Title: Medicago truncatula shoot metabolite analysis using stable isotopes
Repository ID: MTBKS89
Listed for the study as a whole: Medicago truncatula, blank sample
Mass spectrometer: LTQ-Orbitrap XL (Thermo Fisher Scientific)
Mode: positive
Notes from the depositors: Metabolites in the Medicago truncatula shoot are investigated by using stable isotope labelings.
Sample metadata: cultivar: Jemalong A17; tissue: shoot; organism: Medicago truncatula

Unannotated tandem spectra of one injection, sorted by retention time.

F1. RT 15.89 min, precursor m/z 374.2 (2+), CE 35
m/z 256.1 | 100; 228.2 | 20; 200.2 | 6.

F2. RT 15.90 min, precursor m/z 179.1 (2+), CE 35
m/z 167.2 | 65; 161.0 | 34; 158.4 | 100; 151.1 | 20; 137.1 | 6; 133.1 | 13; 117.1 | 4; 107.0 | 11.

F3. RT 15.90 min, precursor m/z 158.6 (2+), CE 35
m/z 146.5 | 6; 141.0 | 7; 140.0 | 99; 137.5 | 6; 130.4 | 12; 117.0 | 100; 116.3 | 7; 115.0 | 4; 113.0 | 6; 112.0 | 86; 107.0 | 53; 98.9 | 13; 97.0 | 15.

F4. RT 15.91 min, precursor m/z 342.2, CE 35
m/z 325.3 | 10; 324.3 | 11; 323.2 | 15; 296.6 | 5; 135.1 | 100.

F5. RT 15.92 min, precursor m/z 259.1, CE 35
m/z 250.0 | 8; 245.3 | 7; 243.5 | 8; 242.2 | 35; 241.1 | 100; 230.9 | 23; 218.1 | 12; 215.1 | 13; 213.1 | 10; 203.0 | 75; 200.2 | 9; 199.2 | 20; 197.0 | 17; 187.1 | 12; 181.2 | 13; 175.2 | 15; 113.1 | 9; 100.9 | 8.

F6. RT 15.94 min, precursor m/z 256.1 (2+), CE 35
m/z 394.7 | 8; 335.1 | 9; 244.2 | 4; 241.2 | 6; 239.1 | 5; 238.1 | 9; 228.2 | 100; 215.0 | 11; 200.2 | 15.

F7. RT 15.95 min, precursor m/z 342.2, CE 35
m/z 135.1 | 100.

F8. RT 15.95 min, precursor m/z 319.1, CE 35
m/z 301.1 | 13; 185.1 | 7; 157.2 | 100.

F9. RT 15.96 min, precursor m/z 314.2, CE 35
m/z 296.7 | 36; 295.8 | 4; 135.0 | 100.

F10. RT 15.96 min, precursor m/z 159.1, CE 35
m/z 141.0 | 90; 113.0 | 100; 99.0 | 7; 97.0 | 7.

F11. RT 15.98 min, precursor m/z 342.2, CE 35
m/z 135.0 | 100.

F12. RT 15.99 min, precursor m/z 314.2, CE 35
m/z 296.7 | 31; 135.0 | 100.

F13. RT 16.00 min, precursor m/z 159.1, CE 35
m/z 141.0 | 90; 113.0 | 100; 99.0 | 8; 96.9 | 5.

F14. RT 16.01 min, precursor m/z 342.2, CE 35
m/z 135.0 | 100.

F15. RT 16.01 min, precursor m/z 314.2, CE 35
m/z 296.7 | 33; 135.0 | 100.

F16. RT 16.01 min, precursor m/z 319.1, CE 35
m/z 185.1 | 5; 157.1 | 100.

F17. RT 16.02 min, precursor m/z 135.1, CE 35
m/z 117.0 | 44; 89.0 | 100; 73.1 | 40.

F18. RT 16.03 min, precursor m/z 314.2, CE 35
m/z 296.6 | 34; 135.0 | 100.

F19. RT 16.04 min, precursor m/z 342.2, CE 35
m/z 135.1 | 100.

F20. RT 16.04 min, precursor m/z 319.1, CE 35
m/z 185.1 | 9; 157.1 | 100.

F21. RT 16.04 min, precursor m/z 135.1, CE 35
m/z 117.0 | 47; 89.0 | 100; 73.0 | 41.

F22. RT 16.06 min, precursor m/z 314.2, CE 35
m/z 296.8 | 27; 296.0 | 8; 135.1 | 100.

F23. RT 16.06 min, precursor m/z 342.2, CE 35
m/z 135.0 | 100.

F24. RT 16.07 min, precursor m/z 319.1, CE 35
m/z 185.3 | 7; 157.1 | 100.

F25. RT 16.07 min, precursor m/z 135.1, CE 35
m/z 117.0 | 47; 89.0 | 100; 73.0 | 42.

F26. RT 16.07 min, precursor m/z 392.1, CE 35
m/z 374.2 | 9; 349.3 | 5; 348.2 | 15; 307.2 | 14; 306.2 | 45; 145.1 | 15; 144.1 | 100; 126.0 | 4.

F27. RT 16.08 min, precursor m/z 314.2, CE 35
m/z 296.9 | 20; 296.2 | 8; 135.0 | 100.

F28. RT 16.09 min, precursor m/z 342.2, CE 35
m/z 135.1 | 100.

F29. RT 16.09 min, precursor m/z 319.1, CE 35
m/z 301.1 | 4; 185.1 | 7; 157.1 | 100.

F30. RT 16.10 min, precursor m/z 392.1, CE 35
m/z 375.2 | 8; 374.1 | 6; 349.1 | 11; 348.2 | 11; 307.2 | 31; 306.1 | 35; 145.1 | 28; 144.1 | 100; 126.0 | 4.

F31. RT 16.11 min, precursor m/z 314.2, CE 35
m/z 296.8 | 28; 296.0 | 5; 135.0 | 100.

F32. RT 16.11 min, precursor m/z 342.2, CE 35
m/z 135.1 | 100.

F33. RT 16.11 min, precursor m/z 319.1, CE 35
m/z 301.0 | 6; 185.1 | 8; 157.1 | 100.

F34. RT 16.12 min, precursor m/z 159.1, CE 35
m/z 141.0 | 94; 113.1 | 100.

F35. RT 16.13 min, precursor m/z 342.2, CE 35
m/z 135.1 | 100.

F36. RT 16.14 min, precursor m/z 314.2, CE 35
m/z 296.7 | 34; 135.0 | 100.

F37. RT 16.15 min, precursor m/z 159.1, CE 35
m/z 141.0 | 95; 113.0 | 100; 97.0 | 4.

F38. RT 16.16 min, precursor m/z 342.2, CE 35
m/z 323.1 | 5; 136.2 | 4; 135.1 | 100.

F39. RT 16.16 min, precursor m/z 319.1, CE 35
m/z 301.3 | 8; 273.2 | 7; 185.2 | 7; 157.1 | 100.

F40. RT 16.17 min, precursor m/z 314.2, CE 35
m/z 296.7 | 36; 135.0 | 100.

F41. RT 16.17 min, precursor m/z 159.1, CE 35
m/z 141.0 | 93; 113.0 | 100; 97.0 | 4.

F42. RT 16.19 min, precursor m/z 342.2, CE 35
m/z 324.9 | 7; 324.1 | 6; 323.2 | 4; 306.9 | 4; 297.3 | 4; 284.9 | 5; 283.9 | 4; 136.1 | 4; 135.1 | 100.

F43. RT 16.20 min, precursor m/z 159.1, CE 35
m/z 141.0 | 94; 113.0 | 100; 96.9 | 6.

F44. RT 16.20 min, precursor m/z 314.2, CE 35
m/z 296.6 | 35; 295.7 | 4; 135.0 | 100.

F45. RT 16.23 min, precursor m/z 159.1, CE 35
m/z 141.0 | 94; 117.0 | 4; 113.0 | 100; 97.0 | 11.

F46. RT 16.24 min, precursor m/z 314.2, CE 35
m/z 305.0 | 5; 297.0 | 23; 296.2 | 28; 273.1 | 6; 135.0 | 100.

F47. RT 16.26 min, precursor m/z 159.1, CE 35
m/z 141.0 | 96; 117.0 | 5; 115.0 | 4; 113.0 | 100; 96.9 | 16.

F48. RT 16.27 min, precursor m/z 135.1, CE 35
m/z 117.0 | 17; 89.0 | 100; 73.0 | 5.

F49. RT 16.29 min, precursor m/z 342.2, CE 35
m/z 333.3 | 11; 327.3 | 5; 325.7 | 6; 325.1 | 34; 324.1 | 59; 323.1 | 50; 313.1 | 5; 307.2 | 5; 306.1 | 5; 299.6 | 4; 297.3 | 12; 296.2 | 8; 295.2 | 6; 136.1 | 6; 135.0 | 100.

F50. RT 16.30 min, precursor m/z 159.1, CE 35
m/z 142.0 | 4; 141.0 | 100; 116.9 | 6; 115.0 | 5; 113.0 | 92; 99.0 | 5; 97.0 | 21.

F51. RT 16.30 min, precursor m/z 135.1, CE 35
m/z 117.0 | 15; 89.0 | 100.

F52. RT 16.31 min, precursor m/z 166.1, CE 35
m/z 149.1 | 5; 120.0 | 100.

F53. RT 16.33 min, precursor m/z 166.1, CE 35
m/z 149.0 | 5; 120.0 | 100.

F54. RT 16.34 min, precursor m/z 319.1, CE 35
m/z 310.0 | 17; 304.2 | 5; 302.9 | 9; 302.2 | 10; 301.1 | 100; 296.4 | 5; 295.7 | 7; 291.2 | 12; 289.1 | 6; 287.1 | 8; 285.5 | 5; 275.2 | 9; 274.3 | 5; 273.1 | 32; 257.3 | 5; 251.2 | 5; 185.2 | 7; 157.1 | 67.

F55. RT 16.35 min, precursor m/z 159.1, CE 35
m/z 147.1 | 4; 142.0 | 5; 141.0 | 100; 138.0 | 5; 131.1 | 5; 128.9 | 4; 118.0 | 7; 117.0 | 9; 115.0 | 8; 113.0 | 94; 99.0 | 7; 96.9 | 40.

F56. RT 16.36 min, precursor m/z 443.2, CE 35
m/z 425.1 | 100; 424.5 | 17; 321.0 | 9; 304.2 | 15; 303.2 | 11; 244.1 | 85; 243.2 | 31; 182.1 | 17; 164.2 | 6; 147.1 | 7; 146.1 | 5.

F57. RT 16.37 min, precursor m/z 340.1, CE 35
m/z 322.9 | 100; 305.1 | 16.

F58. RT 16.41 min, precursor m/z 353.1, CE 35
m/z 335.0 | 100; 334.4 | 18; 330.0 | 6; 329.1 | 22; 317.2 | 7; 311.3 | 17; 291.1 | 4; 267.2 | 13; 249.1 | 29; 248.5 | 7; 231.0 | 20; 105.1 | 5.

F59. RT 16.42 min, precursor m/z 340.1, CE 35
m/z 322.9 | 100; 305.2 | 16.

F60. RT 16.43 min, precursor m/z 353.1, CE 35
m/z 334.9 | 100; 329.1 | 12; 317.0 | 8; 311.2 | 11; 309.3 | 5; 267.1 | 12; 249.0 | 32; 248.4 | 6; 231.1 | 22; 105.0 | 4.

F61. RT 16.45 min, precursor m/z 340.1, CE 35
m/z 323.0 | 100; 322.4 | 18; 305.1 | 19.

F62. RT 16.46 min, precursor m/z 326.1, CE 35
m/z 308.8 | 60; 248.9 | 100; 231.1 | 4.

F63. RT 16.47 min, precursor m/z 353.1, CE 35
m/z 335.0 | 100; 330.2 | 6; 329.1 | 17; 317.1 | 7; 311.2 | 15; 309.2 | 6; 267.1 | 16; 249.0 | 33; 231.1 | 19.

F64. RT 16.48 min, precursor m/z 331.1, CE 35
m/z 313.1 | 8; 287.2 | 100; 271.1 | 47; 269.3 | 5; 245.1 | 25; 229.0 | 9; 227.2 | 61.

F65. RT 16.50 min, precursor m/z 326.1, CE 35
m/z 308.8 | 57; 249.0 | 100.

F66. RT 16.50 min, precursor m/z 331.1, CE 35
m/z 313.3 | 8; 287.1 | 100; 271.1 | 48; 269.2 | 6; 245.2 | 23; 229.2 | 10; 227.2 | 61.

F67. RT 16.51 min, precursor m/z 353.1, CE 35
m/z 336.1 | 6; 335.2 | 100; 334.6 | 20; 330.2 | 8; 329.0 | 32; 317.2 | 11; 312.2 | 7; 311.3 | 21; 310.6 | 4; 309.3 | 9; 293.0 | 5; 267.2 | 24; 249.0 | 32; 231.0 | 11; 177.1 | 9.

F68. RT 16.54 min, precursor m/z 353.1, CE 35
m/z 336.2 | 8; 335.1 | 100; 330.0 | 12; 329.0 | 39; 317.0 | 11; 312.3 | 6; 311.3 | 25; 309.1 | 6; 267.2 | 10; 249.0 | 19; 231.0 | 7; 177.1 | 22.

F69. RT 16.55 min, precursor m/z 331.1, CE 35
m/z 322.1 | 6; 314.2 | 6; 313.1 | 36; 300.3 | 4; 294.7 | 4; 287.2 | 100; 285.2 | 7; 271.2 | 33; 270.6 | 6; 269.2 | 7; 267.2 | 6; 245.3 | 21; 229.1 | 9; 227.1 | 52; 127.0 | 7.

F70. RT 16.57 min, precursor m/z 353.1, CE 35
m/z 336.2 | 13; 335.1 | 100; 334.4 | 19; 330.1 | 6; 329.1 | 19; 317.0 | 28; 316.4 | 6; 312.2 | 6; 311.2 | 16; 299.1 | 4; 267.1 | 4; 249.0 | 41; 231.2 | 4; 177.2 | 19.

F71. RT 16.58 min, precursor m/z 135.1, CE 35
m/z 117.0 | 15; 88.9 | 100.

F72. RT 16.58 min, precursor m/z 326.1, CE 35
m/z 316.8 | 5; 308.8 | 48; 308.2 | 12; 248.9 | 100; 231.0 | 6.

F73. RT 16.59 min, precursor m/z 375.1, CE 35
m/z 357.1 | 8; 331.2 | 100; 313.2 | 5; 289.3 | 7; 227.1 | 9.

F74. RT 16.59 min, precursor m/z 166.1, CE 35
m/z 149.0 | 6; 120.0 | 100.
